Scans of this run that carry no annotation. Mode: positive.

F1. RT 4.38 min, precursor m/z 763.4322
761.3901  100.0
133.0849  38.8
177.1115  31.3
155.0699  30.5
173.0814  19.4
331.1732  10.8
287.1458  10.0
243.1237  9.9
111.0435  9.6
137.0584  9.5
199.0957  9.4
180.1018  9.1
239.1519  8.2
261.1315  7.5
134.0896  7.3
112.0461  7.3
131.0688  7.3
349.1795  7.0

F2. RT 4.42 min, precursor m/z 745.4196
745.4196  100.0
742.3907  1.6
743.3907  1.0
741.3842  0.7
120.0817  0.6
303.1703  0.6
229.1571  0.5
222.1160  0.5

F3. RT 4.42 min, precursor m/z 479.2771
444.1179  100.0
462.1287  87.8
445.1206  36.1
463.1312  33.3
164.0328  21.9
180.1025  19.2
133.0852  19.1
146.0250  10.1
155.0703  9.4
464.1331  8.1
166.0495  7.9
111.0440  6.8
476.2391  6.5
303.1686  5.5
243.1222  5.3
177.1101  5.1
137.0603  5.0
199.0960  4.5

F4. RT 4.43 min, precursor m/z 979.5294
979.5295  100.0
133.0850  2.0
287.1482  1.1
958.5550  1.1
177.1153  0.8
331.1711  0.8
175.0947  0.8
303.1721  0.8
200.1082  0.7
396.1455  0.7
243.1261  0.7
155.0699  0.7
678.3544  0.6
633.1504  0.6
292.0926  0.6
229.1330  0.6
332.1789  0.6
959.5532  0.6

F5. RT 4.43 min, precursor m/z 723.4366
133.0853  100.0
177.1116  90.1
303.1689  42.8
110.0685  34.7
136.0736  32.5
180.0966  28.6
131.0689  28.2
129.0998  27.9
262.1190  22.1
317.1141  20.8
302.1530  20.5
199.1479  20.3
249.1234  20.3
134.0865  20.0
201.0807  19.6
301.1511  19.6
320.0848  19.2
143.0685  18.8

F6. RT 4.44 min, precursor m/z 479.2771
444.1181  100.0
462.1282  69.8
164.0334  61.4
180.1015  28.3
146.0224  27.3
445.1207  23.8
463.1310  23.0
133.0857  20.7
111.0466  13.9
177.1100  11.5
426.0724  9.7
155.0716  8.5
166.0496  8.3
476.2367  8.2
464.1325  7.9
148.0395  7.3
206.0796  6.8
303.1714  6.8

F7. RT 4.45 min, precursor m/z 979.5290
979.5291  100.0
133.0854  2.4
244.1271  1.7
177.1089  1.4
286.1815  1.3
134.0889  1.2
368.1607  1.0
287.1481  1.0
303.1742  1.0
357.1231  1.0
208.0966  0.9
136.0741  0.9
177.0544  0.9
301.1655  0.9
818.4536  0.8
243.1244  0.8
669.4030  0.8
197.0757  0.8

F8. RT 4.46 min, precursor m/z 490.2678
349.1807  100.0
393.2073  96.4
180.1020  94.4
458.0955  79.4
166.0494  76.1
437.2361  66.0
476.1087  54.8
136.0388  53.7
120.0811  53.5
136.0739  53.1
111.0442  51.8
305.1570  49.9
261.1292  49.3
155.0679  48.2
217.1039  42.8
243.1290  39.8
154.0490  38.9
481.2625  38.3

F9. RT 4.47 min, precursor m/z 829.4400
829.4403  100.0
133.0854  1.4
177.1114  1.2
155.0672  0.5

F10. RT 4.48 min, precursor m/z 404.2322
133.0847  100.0
99.0434  77.2
277.0946  56.8
233.0689  52.0
177.1104  50.5
111.0434  47.5
144.0762  46.7
381.1961  44.2
155.0694  43.3
110.0711  40.5
207.0534  35.3
218.0973  35.3
122.0642  35.1
371.0675  31.9
156.0120  29.7
196.0850  29.7
240.1107  29.2
113.0593  28.5

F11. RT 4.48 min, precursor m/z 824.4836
133.0853  100.0
177.1111  56.9
807.4559  37.5
155.0703  31.1
824.4846  24.8
173.0805  23.6
111.0431  15.1
221.1383  14.9
99.0436  14.8
808.4638  13.1
261.1311  12.1
199.0964  12.0
327.1986  11.7
265.1636  11.5
131.0685  11.3
287.1484  11.2
305.1578  10.3
437.2414  9.8

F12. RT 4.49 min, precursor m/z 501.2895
133.0849  100.0
155.0705  63.6
111.0434  52.1
177.1109  44.8
287.1477  33.3
137.0593  33.1
199.0971  31.8
180.0998  31.7
243.1238  31.1
498.7493  27.8
498.2477  26.5
239.1479  21.7
175.0937  21.6
95.0480  21.4
201.1198  20.9
233.0690  20.4
195.1241  19.5
499.2542  17.2

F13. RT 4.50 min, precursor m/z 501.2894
133.0851  100.0
111.0446  42.8
155.0692  30.3
195.1216  27.9
177.1119  26.0
243.1213  24.5
498.2458  24.3
151.0954  22.6
498.7525  21.5
113.0582  20.9
287.1478  19.9
199.0946  19.6
239.1472  19.6
180.1013  16.2
331.1713  15.8
137.0591  15.7
134.0883  13.0
99.0436  12.0

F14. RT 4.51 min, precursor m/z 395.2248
180.1011  100.0
303.1675  13.4
181.1040  11.5
124.0753  9.3
133.0849  5.4
304.1713  4.1

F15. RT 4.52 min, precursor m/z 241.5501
167.0719  100.0
166.0641  54.0
183.0668  33.1
168.0778  23.8
139.0539  17.6
154.0642  13.8
94.0522  13.0
140.0595  12.6
231.0328  9.3
169.0827  7.1
95.0590  5.0
184.0710  4.9
199.0614  4.3
157.0045  4.3
141.0644  4.3

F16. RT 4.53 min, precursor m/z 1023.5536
1023.5530  100.0
133.0861  2.3
177.1145  2.3
303.1686  1.4
482.0959  1.4
331.1716  1.3
1002.5551  1.2
180.0992  1.2
155.0676  1.2
203.0915  1.2
243.1264  1.1
125.0586  1.1
181.0812  1.0
143.0670  1.0
463.2488  1.0
204.0905  1.0
599.2637  1.0
1003.5772  1.0

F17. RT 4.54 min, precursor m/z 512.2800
393.2071  100.0
349.1827  85.4
437.2337  80.7
305.1533  65.3
180.1006  52.6
261.1288  50.1
217.1049  46.6
481.2583  39.0
177.1133  38.3
155.0687  32.5
173.0772  31.6
120.0803  30.4
133.0842  30.1
136.0381  27.7
350.1790  25.5
306.1568  24.2
208.0954  24.1
111.0435  23.9

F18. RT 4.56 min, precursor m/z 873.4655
873.4655  100.0
133.0844  1.3
155.0678  0.7
436.1132  0.6
303.1714  0.6

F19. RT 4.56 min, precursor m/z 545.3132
542.2770  100.0
542.7780  99.8
543.2772  40.5
133.0850  31.3
543.7744  14.4
177.1119  12.5
111.0435  12.0
277.0941  11.0
321.1216  9.5
199.0956  9.4
155.0691  9.0
287.1472  8.9
233.0672  8.8
437.2344  8.1
180.1001  8.0
243.1231  7.9
217.1031  7.5
261.1284  7.3

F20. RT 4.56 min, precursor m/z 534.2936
133.0850  100.0
349.1814  93.9
305.1550  80.9
393.2092  67.6
437.2339  66.9
180.1009  63.4
261.1290  55.5
177.1108  49.5
217.1033  46.0
111.0438  41.7
155.0691  37.4
303.1680  33.7
173.0782  33.7
477.2263  29.6
433.2021  28.3
199.0946  26.4
481.2586  25.5
137.0583  25.3

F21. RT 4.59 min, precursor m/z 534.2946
133.0839  100.0
437.2345  76.9
349.1823  67.4
305.1580  56.4
217.1031  56.1
393.2079  55.3
180.1004  54.6
261.1299  54.1
481.2591  37.8
177.1110  36.9
155.0680  36.8
173.0768  29.1
303.1702  26.1
243.1204  22.3
239.1473  21.2
394.2098  20.8
503.2470  20.6
111.0430  20.2

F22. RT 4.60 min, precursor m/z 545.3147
133.0854  100.0
542.7773  96.7
542.2778  82.5
111.0438  43.3
155.0694  36.2
543.2789  35.4
177.1120  31.6
243.1233  23.5
287.1483  22.6
137.0593  22.1
113.0585  21.0
199.0955  18.3
195.1225  16.8
131.0706  16.5
331.1740  16.5
239.1491  16.3
543.7818  15.7
217.1055  15.0

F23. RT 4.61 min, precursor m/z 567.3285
564.7927  100.0
564.2892  85.0
133.0853  46.7
565.2905  36.4
177.1117  25.3
155.0701  17.4
565.7947  16.4
542.2742  14.3
111.0437  13.3
243.1221  12.3
237.1248  11.0
287.1484  10.6
137.0589  10.3
542.7793  9.3
195.1204  9.2
419.2256  8.2
210.0746  8.0
393.2092  7.9

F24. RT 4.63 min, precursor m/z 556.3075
133.0857  100.0
261.1296  98.1
393.2088  94.4
437.2345  79.9
349.1818  67.4
305.1566  67.2
217.1033  59.1
177.1105  53.0
111.0433  42.7
481.2600  41.8
199.0956  38.8
155.0698  35.3
180.1020  30.4
243.1207  29.2
287.1461  26.9
503.2429  26.1
195.1208  25.8
350.1857  24.7

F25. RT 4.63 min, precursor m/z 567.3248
564.7910  100.0
564.2886  76.2
565.2923  34.7
133.0854  31.8
565.7947  13.4
180.1015  12.3
349.1820  12.2
437.2345  10.2
177.1117  10.1
261.1304  9.2
542.7759  8.8
155.0704  8.7
393.2076  8.5
542.2745  8.1
111.0436  6.8
137.0586  6.7
217.1032  6.2
233.0691  6.0

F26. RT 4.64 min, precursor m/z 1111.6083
1111.6084  100.0
133.0861  3.1
177.1109  2.0
155.0678  1.3
331.1747  1.3
243.1233  1.0
287.1480  0.8
199.0944  0.8
1090.6222  0.8
111.0415  0.7
288.1483  0.7
1108.6542  0.6
303.1703  0.6
178.1146  0.6
375.2004  0.6
200.1032  0.6
1091.6234  0.6
134.0895  0.5

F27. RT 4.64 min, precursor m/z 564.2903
564.2911  100.0
133.0856  11.5
542.2762  8.2
180.1009  7.1
349.1833  5.6
233.0692  5.5
177.1107  5.3
437.2349  5.3
393.2091  5.0
261.1284  4.8
305.1590  4.5
542.7791  4.3
277.0953  4.2
155.0706  3.7
251.0822  3.3
111.0433  3.2
199.0950  3.0
217.1034  2.8

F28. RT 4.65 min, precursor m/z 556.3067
133.0849  100.0
393.2100  85.3
437.2350  81.6
349.1825  77.6
305.1551  67.3
261.1292  62.7
217.1027  59.9
481.2614  54.4
173.0777  41.2
180.1003  29.9
199.0931  26.9
177.1099  25.7
111.0441  25.0
525.2889  23.3
155.0690  21.6
166.0866  21.1
137.0589  19.2
243.1222  17.9

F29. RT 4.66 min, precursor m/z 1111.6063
1111.6061  100.0
177.1118  4.6
133.0840  4.3
331.1730  2.2
245.1329  1.4
134.0909  1.4
375.2005  1.3
287.1488  1.3
155.0691  1.3
1090.6246  1.2
243.1220  1.2
1108.6609  1.1
1107.6475  1.0
419.2242  0.9
376.2099  0.9
239.1526  0.8
608.3277  0.8
195.1172  0.8

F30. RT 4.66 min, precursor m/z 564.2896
564.2896  100.0
133.0855  17.3
180.1008  14.1
177.1098  9.9
155.0698  7.2
542.2750  6.9
111.0430  6.4
437.2357  6.2
199.0948  6.1
287.1455  5.9
349.1823  5.9
305.1553  5.8
481.2594  5.1
331.1746  5.1
233.0705  5.1
217.1032  5.1
303.1697  5.1
243.1201  4.8

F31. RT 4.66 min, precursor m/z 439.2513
421.1373  100.0
133.0857  84.4
401.0936  63.9
177.1112  57.5
419.1063  37.7
144.0762  34.7
422.1389  26.8
180.0995  25.9
400.0917  24.0
102.0679  17.1
166.0871  16.2
418.1034  15.8
221.1385  15.3
420.1085  14.4
136.0385  13.0
437.1162  11.4
111.0723  10.9
124.0793  10.8

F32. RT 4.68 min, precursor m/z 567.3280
133.0849  100.0
111.0432  38.3
564.7897  36.6
155.0691  35.3
177.1107  33.7
564.2885  33.4
199.0959  20.7
287.1468  17.6
137.0587  15.9
565.2881  15.5
243.1222  14.2
95.0492  13.5
239.1479  12.3
180.1007  11.7
195.1202  11.5
331.1731  11.2
113.0596  8.9
131.0692  8.7

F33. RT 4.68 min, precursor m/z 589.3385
586.8026  100.0
586.3013  76.6
587.3029  47.5
133.0850  36.9
177.1110  16.2
587.8038  14.9
155.0691  13.7
243.1223  10.7
111.0431  10.2
564.7901  9.7
393.2093  9.0
349.1808  8.4
217.1026  8.3
331.1725  7.7
199.0947  7.5
137.0585  7.3
180.1021  7.0
287.1476  7.0

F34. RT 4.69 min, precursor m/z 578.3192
133.0846  100.0
393.2078  70.1
349.1805  63.6
217.1030  55.2
437.2327  52.9
305.1544  51.7
261.1284  45.3
481.2590  40.2
177.1103  36.9
155.0697  32.1
394.2111  27.9
195.1203  22.8
173.0781  22.6
111.0436  21.4
287.1466  20.9
199.0953  20.5
521.2535  20.4
243.1203  19.7

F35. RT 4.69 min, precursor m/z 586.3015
586.3019  100.0
133.0848  13.9
177.1112  6.5
393.2079  6.0
349.1802  5.6
217.1029  5.5
564.2875  5.3
437.2331  5.3
305.1554  4.7
261.1281  4.1
481.2570  4.1
564.7892  4.0
155.0700  3.7
277.0937  3.5
233.0676  3.4
111.0433  3.0
287.1449  3.0
243.1209  2.7

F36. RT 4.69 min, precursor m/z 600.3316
393.2066  100.0
133.0850  79.9
349.1812  73.3
481.2595  69.9
261.1304  65.1
437.2336  64.6
305.1552  59.7
287.1418  59.2
177.1109  55.2
217.1026  45.4
159.0901  40.8
566.1140  40.0
525.2876  39.4
143.1168  37.6
137.0594  35.5
171.1115  34.2
155.0692  31.0
243.1220  30.3

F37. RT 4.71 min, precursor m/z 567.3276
133.0849  100.0
177.1105  44.9
155.0691  31.3
137.0582  27.4
243.1207  22.9
199.0951  19.1
111.0433  18.6
287.1461  15.6
239.1458  14.3
564.7885  13.9
195.1199  13.8
564.2855  13.7
180.1008  13.0
175.0947  11.4
99.0426  11.2
331.1731  11.0
113.0588  9.9
283.1727  8.7

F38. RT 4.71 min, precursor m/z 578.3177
133.0847  100.0
261.1284  95.6
349.1808  86.0
437.2327  81.8
393.2062  77.2
305.1558  66.6
481.2597  53.1
217.1027  46.2
177.1105  45.8
155.0695  34.1
199.0931  29.1
111.0434  25.9
180.1007  22.7
525.2868  22.4
287.1465  22.2
394.2118  19.4
173.0789  19.3
419.2231  19.1

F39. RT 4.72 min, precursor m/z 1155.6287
1155.6287  100.0
133.0842  5.5
177.1090  2.6
331.1770  2.3
287.1463  2.0
1151.6772  1.9
155.0665  1.6
375.1998  1.6
134.0858  1.4
131.0683  1.3
303.1677  1.2
288.1493  1.2
420.2312  1.2
1135.6520  1.2
454.1911  1.2
332.1766  1.2
1134.6522  1.2
137.0580  1.0

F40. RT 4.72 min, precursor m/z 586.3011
586.3011  100.0
133.0845  18.8
393.2067  10.3
437.2335  7.1
155.0697  6.9
177.1108  6.9
261.1273  6.7
564.2862  6.4
217.1026  5.0
349.1803  5.0
305.1545  5.0
277.0928  4.8
137.0577  4.6
233.0697  4.4
111.0433  4.1
564.7892  3.9
199.0935  3.8
287.1458  3.8

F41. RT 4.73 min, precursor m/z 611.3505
608.8138  100.0
133.0846  96.0
608.3135  89.3
609.3151  53.2
177.1099  45.5
155.0683  28.5
287.1466  19.8
111.0428  19.2
137.0583  16.1
331.1731  16.1
243.1213  14.6
195.1213  12.9
609.8148  12.9
375.1985  11.8
261.1295  11.6
131.0696  10.7
419.2214  10.5
233.0685  10.0

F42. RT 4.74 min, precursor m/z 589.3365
133.0844  100.0
586.8018  50.3
586.2982  40.1
177.1101  35.5
155.0687  31.1
137.0582  27.0
111.0432  24.4
587.3021  22.7
243.1192  20.5
199.0946  20.5
287.1454  17.7
331.1711  16.6
195.1208  14.7
375.1955  12.0
175.0952  11.1
113.0582  9.5
131.0687  9.4
180.0993  9.4

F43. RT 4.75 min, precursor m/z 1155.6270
1155.6273  100.0
133.0850  5.7
177.1087  4.2
419.2257  3.4
375.1947  2.6
303.1698  2.5
1151.6685  2.4
155.0693  2.1
463.2494  1.8
454.1957  1.7
243.1251  1.6
287.1444  1.6
331.1757  1.6
134.0868  1.5
481.2535  1.5
271.1445  1.5
309.1922  1.5
376.1920  1.5

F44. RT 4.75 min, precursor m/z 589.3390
133.0845  100.0
177.1097  33.5
155.0687  26.4
111.0426  25.6
586.7978  20.4
137.0585  19.8
586.2975  18.8
199.0938  18.3
287.1462  17.8
113.0576  15.0
243.1205  13.7
331.1706  12.5
239.1456  10.9
195.1207  9.5
131.0689  8.5
175.0954  8.4
375.1965  7.9
283.1713  7.7

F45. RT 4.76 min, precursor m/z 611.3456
608.8132  100.0
608.3121  91.5
609.3135  58.3
133.0840  50.0
177.1102  25.9
609.8158  17.9
393.2047  13.5
437.2302  12.5
155.0690  12.2
349.1787  11.4
111.0429  9.7
261.1276  9.6
305.1544  9.5
243.1202  8.8
481.2564  8.8
586.2975  7.4
233.0673  7.0
277.0921  6.6

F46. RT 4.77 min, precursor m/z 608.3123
608.3121  100.0
133.0845  14.3
343.1618  8.3
177.1100  7.0
437.2310  6.6
305.1534  6.5
393.2077  6.0
481.2562  5.8
349.1792  5.7
586.2963  5.3
261.1277  4.3
155.0689  4.3
217.1023  4.2
586.8004  4.0
137.0573  3.9
277.0936  3.2
243.1199  3.1
233.0690  3.1

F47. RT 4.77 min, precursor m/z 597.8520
133.0845  100.0
305.1535  59.5
437.2307  54.0
349.1804  51.3
261.1284  51.3
393.2060  48.0
481.2568  39.1
177.1100  35.4
217.1025  28.2
111.0421  21.3
525.2844  20.1
155.0687  19.3
287.1451  18.8
180.1001  18.5
137.0585  18.3
199.0939  17.3
175.0928  16.8
239.1463  15.0

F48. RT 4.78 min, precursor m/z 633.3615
133.0841  100.0
630.8252  57.4
630.3235  51.1
177.1096  41.3
631.3251  26.1
155.0681  22.9
331.1701  18.5
287.1456  17.1
319.1606  16.9
195.1197  16.0
111.0423  15.8
239.1455  15.6
166.0851  15.5
375.1955  14.5
273.1550  14.2
148.0733  13.9
243.1187  13.7
301.1515  12.2

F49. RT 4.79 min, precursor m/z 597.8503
133.0840  100.0
437.2303  92.0
393.2043  88.6
349.1780  72.9
481.2552  63.2
305.1540  55.1
177.1096  52.3
261.1286  43.4
217.1008  36.9
525.2827  34.1
111.0419  31.5
180.0990  29.7
287.1440  26.3
155.0681  26.1
438.2317  26.0
239.1445  24.3
243.1186  23.9
221.1358  23.0

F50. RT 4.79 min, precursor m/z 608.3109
608.3109  100.0
133.0839  35.8
177.1102  20.4
393.2035  10.6
343.1605  10.0
437.2304  10.0
261.1285  8.4
111.0424  8.1
349.1793  7.9
481.2570  7.5
305.1540  6.9
137.0583  6.5
217.1014  6.4
155.0673  6.3
586.7994  6.0
239.1465  5.8
586.2988  5.5
243.1194  5.4

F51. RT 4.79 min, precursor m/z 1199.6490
1199.6492  100.0
133.0842  8.8
177.1097  6.0
375.1950  3.0
155.0680  2.6
221.1331  2.5
199.0931  2.2
134.0878  1.9
303.1651  1.7
243.1186  1.7
376.2002  1.6
333.1807  1.5
175.0920  1.4
507.2830  1.4
283.1661  1.4
319.1584  1.3
309.1863  1.3
117.0542  1.2

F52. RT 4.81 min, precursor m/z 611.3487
133.0842  100.0
177.1096  40.0
155.0675  33.2
608.8087  27.1
608.3062  25.7
137.0570  19.3
609.3109  18.8
111.0421  18.3
199.0930  16.3
287.1447  15.0
243.1184  14.8
131.0690  10.0
99.0426  9.8
331.1683  9.5
134.0867  9.2
175.0939  8.5
239.1451  8.4
195.1193  8.3

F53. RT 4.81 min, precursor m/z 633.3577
630.3215  100.0
630.8232  91.4
133.0834  58.9
631.3252  49.7
177.1096  23.9
631.8268  13.4
155.0667  13.2
437.2297  10.7
243.1170  10.2
166.0838  9.8
331.1693  9.2
261.1271  8.7
481.2543  8.7
305.1524  8.5
199.0933  8.4
319.1609  8.3
287.1445  8.1
393.2040  7.6

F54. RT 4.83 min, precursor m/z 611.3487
133.0835  100.0
177.1090  36.5
155.0671  22.1
111.0418  20.1
113.0575  13.8
137.0572  13.7
199.0922  12.8
287.1432  12.7
608.8088  12.7
175.0927  12.6
608.3076  11.1
239.1456  9.7
243.1181  9.5
195.1184  9.5
131.0680  9.1
331.1712  8.8
134.0869  8.4
99.0416  8.0

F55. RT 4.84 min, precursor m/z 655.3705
133.0836  100.0
177.1088  57.5
652.8358  49.4
652.3342  42.5
653.3356  32.8
111.0421  22.4
155.0672  18.8
287.1431  18.7
375.1941  18.0
243.1174  16.2
481.2544  14.3
331.1703  13.6
419.2213  11.8
134.0862  11.7
239.1445  11.6
175.0943  11.5
653.8397  11.5
437.2268  11.5

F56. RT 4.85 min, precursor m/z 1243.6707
1243.6697  100.0
133.0839  6.1
177.1083  4.0
331.1684  2.7
419.2223  1.7
287.1434  1.6
221.1363  1.5
1240.7072  1.4
332.1741  1.4
420.2220  1.4
178.1126  1.3
463.2464  1.3
552.3000  1.1
175.0929  1.1
376.1985  1.1
476.1866  1.1
134.0867  1.0
243.1159  1.0

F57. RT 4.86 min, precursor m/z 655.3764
652.3400  100.0
133.0849  83.7
652.8416  75.3
653.3423  54.2
177.1108  35.4
653.8433  15.7
287.1473  14.9
137.0580  14.9
111.0433  14.7
155.0688  14.6
375.1960  14.0
331.1731  13.7
243.1207  12.5
199.0937  10.8
419.2231  10.6
305.1534  9.9
195.1200  9.8
481.2582  9.3

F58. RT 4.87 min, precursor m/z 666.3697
133.0848  100.0
437.2308  68.8
349.1808  66.5
481.2581  63.0
305.1544  58.0
393.2069  57.5
525.2849  49.6
177.1105  48.0
261.1288  40.6
111.0433  29.1
155.0693  28.0
569.3099  25.6
243.1201  24.9
287.1474  20.2
482.2641  18.6
641.3134  17.4
199.0936  16.3
463.2501  15.5

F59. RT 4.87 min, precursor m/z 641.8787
133.0847  100.0
177.1107  57.1
437.2325  48.9
481.2581  41.8
305.1554  39.8
349.1805  39.7
393.2072  37.0
261.1285  32.2
180.1004  31.2
155.0687  30.1
525.2818  26.9
217.1024  24.5
337.1031  23.8
137.0576  20.8
243.1214  17.6
111.0435  17.5
199.0949  17.3
287.1463  16.0

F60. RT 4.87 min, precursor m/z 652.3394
652.3399  100.0
133.0849  21.4
177.1109  12.7
393.2071  7.8
481.2572  7.2
437.2326  6.7
155.0691  6.6
305.1548  6.1
261.1291  6.0
287.1458  5.7
349.1813  5.6
243.1205  4.4
111.0428  3.7
630.3273  3.7
199.0948  3.6
217.1032  3.4
630.8289  3.4
137.0583  3.2

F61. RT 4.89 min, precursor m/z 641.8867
133.0862  100.0
337.1079  65.2
481.2633  53.3
437.2377  49.1
393.2110  44.6
177.1126  41.7
305.1573  41.5
349.1844  41.1
261.1310  33.4
525.2909  30.1
155.0707  25.6
180.1021  24.4
217.1060  24.0
137.0596  23.1
305.0808  20.0
199.0967  18.2
325.1084  16.5
287.1494  16.5

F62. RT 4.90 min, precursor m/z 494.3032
133.0861  100.0
102.0678  53.8
177.1133  38.3
180.1017  23.3
124.0807  22.8
476.1459  18.5
146.0956  16.1
155.0983  11.6
120.0795  9.9
474.0916  9.9
184.0732  9.4
417.2025  9.3
458.1343  9.1
277.1013  8.5
134.0905  8.1
166.0827  8.1
456.0849  8.0
137.0574  7.8

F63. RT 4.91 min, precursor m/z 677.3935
133.0854  100.0
674.3557  84.7
674.8574  64.5
675.3591  44.0
177.1114  41.3
155.0697  18.5
111.0430  15.0
137.0593  13.3
331.1741  12.6
243.1218  10.9
134.0893  10.8
305.1555  10.7
199.0965  9.9
287.1482  9.9
675.8593  9.5
175.0957  9.4
195.1210  9.4
221.1373  9.3

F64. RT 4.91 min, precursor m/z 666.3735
133.0851  100.0
393.2086  61.6
437.2356  53.3
305.1552  48.9
349.1822  47.5
481.2610  47.1
261.1299  46.5
177.1114  45.4
217.1035  40.7
525.2848  33.4
155.0703  22.7
243.1213  21.4
287.1470  21.4
239.1496  19.7
199.0950  19.3
569.3174  17.9
331.1740  15.8
137.0600  15.7

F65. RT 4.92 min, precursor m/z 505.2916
470.0956  100.0
177.1117  73.0
488.1078  69.3
133.0863  68.3
180.1017  53.1
489.1067  46.9
471.1022  37.3
144.0740  36.0
202.0621  32.4
303.1702  27.3
347.1251  26.3
181.1059  25.1
124.0791  23.6
452.0883  21.5
166.0899  18.9
120.0807  17.5
309.0518  17.5
178.1136  14.3

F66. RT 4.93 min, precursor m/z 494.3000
180.1017  100.0
133.0855  87.5
102.0670  58.5
474.0947  29.1
458.1358  26.8
124.0783  22.0
476.1450  21.1
255.1445  20.4
456.0848  20.0
177.1136  19.4
293.0765  18.1
233.0704  17.4
155.0981  17.1
438.0648  17.1
181.1033  16.8
166.0872  16.5
295.0742  16.5
113.0565  15.0

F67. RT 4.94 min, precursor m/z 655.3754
133.0840  100.0
177.1091  41.8
155.0681  20.5
111.0426  16.1
137.0574  13.7
652.8369  13.4
652.3354  12.3
243.1193  12.1
331.1699  11.9
199.0933  11.8
175.0933  11.7
653.3382  10.2
287.1454  9.6
375.1967  9.4
195.1205  9.4
157.0832  8.5
239.1459  8.3
131.0687  8.1

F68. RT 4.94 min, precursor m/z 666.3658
133.0839  100.0
437.2291  60.8
393.2039  57.8
481.2551  56.3
177.1093  54.1
261.1265  52.1
349.1786  47.0
305.1527  40.2
525.2810  37.6
217.1021  24.2
243.1173  20.9
569.3048  18.9
155.0666  18.1
287.1432  17.8
111.0420  17.0
199.0924  16.9
144.0741  16.9
137.0574  15.4

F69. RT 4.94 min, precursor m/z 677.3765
674.3493  100.0
674.8485  73.0
133.0840  55.6
675.3503  47.3
177.1097  23.5
481.2550  15.1
675.8522  12.5
525.2806  11.8
437.2306  11.3
305.1526  10.3
393.2022  9.9
243.1185  8.3
349.1787  8.2
155.0694  7.6
261.1274  7.2
111.0422  7.1
331.1700  7.0
283.1701  6.9

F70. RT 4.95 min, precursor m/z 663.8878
133.0837  100.0
437.2292  58.5
177.1092  51.8
481.2534  49.0
393.2040  46.0
349.1785  37.5
305.1535  37.4
525.2800  26.3
569.3074  20.6
217.1008  18.1
261.1269  17.6
243.1181  17.2
287.1442  16.0
175.0929  15.9
199.0938  15.6
155.0672  14.6
111.0419  14.3
331.1695  13.3

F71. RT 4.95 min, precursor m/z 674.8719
133.0841  100.0
177.1093  44.7
481.2553  34.1
393.2046  28.1
437.2292  27.6
525.2813  23.0
305.1519  22.0
349.1790  21.1
569.3088  19.1
261.1275  17.7
287.1425  16.4
155.0677  16.1
243.1168  15.2
239.1437  14.4
111.0414  13.6
137.0569  12.9
331.1710  11.6
113.0564  10.8

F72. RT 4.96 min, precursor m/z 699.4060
133.0854  100.0
696.3698  78.1
696.8703  53.3
177.1115  43.2
697.3694  38.6
155.0695  19.4
137.0593  18.1
243.1211  14.7
331.1743  14.5
287.1472  13.8
481.2589  12.4
697.8747  12.3
239.1479  11.8
437.2335  11.7
283.1733  11.1
111.0436  10.4
375.1994  10.3
134.0875  9.9

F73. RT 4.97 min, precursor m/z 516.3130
133.0852  100.0
502.1231  59.2
177.1113  56.8
102.0670  56.5
484.1125  56.4
124.0799  27.5
155.0980  23.5
466.1020  19.3
146.0932  17.2
500.1045  14.6
180.1015  14.0
212.0730  13.0
134.0872  9.1
178.1151  8.7
120.0763  7.7
154.0474  7.7
131.0699  7.5
159.1037  7.5

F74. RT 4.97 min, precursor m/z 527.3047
133.0852  100.0
177.1110  80.0
144.0758  49.9
102.0667  37.5
166.0873  24.0
180.1010  23.4
510.2845  17.1
221.1370  17.1
124.0796  14.5
309.0461  12.5
349.1823  11.8
134.0884  11.5
131.0710  10.7
391.1955  10.7
412.3189  10.3
413.3296  9.4
489.0387  9.3
287.1517  9.0

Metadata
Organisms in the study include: Homo sapiens, Rattus norvegicus
Acquired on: maXis
Preparation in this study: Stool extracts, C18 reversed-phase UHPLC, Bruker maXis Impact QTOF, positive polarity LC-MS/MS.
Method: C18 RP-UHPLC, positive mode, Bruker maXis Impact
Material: stool
Dataset: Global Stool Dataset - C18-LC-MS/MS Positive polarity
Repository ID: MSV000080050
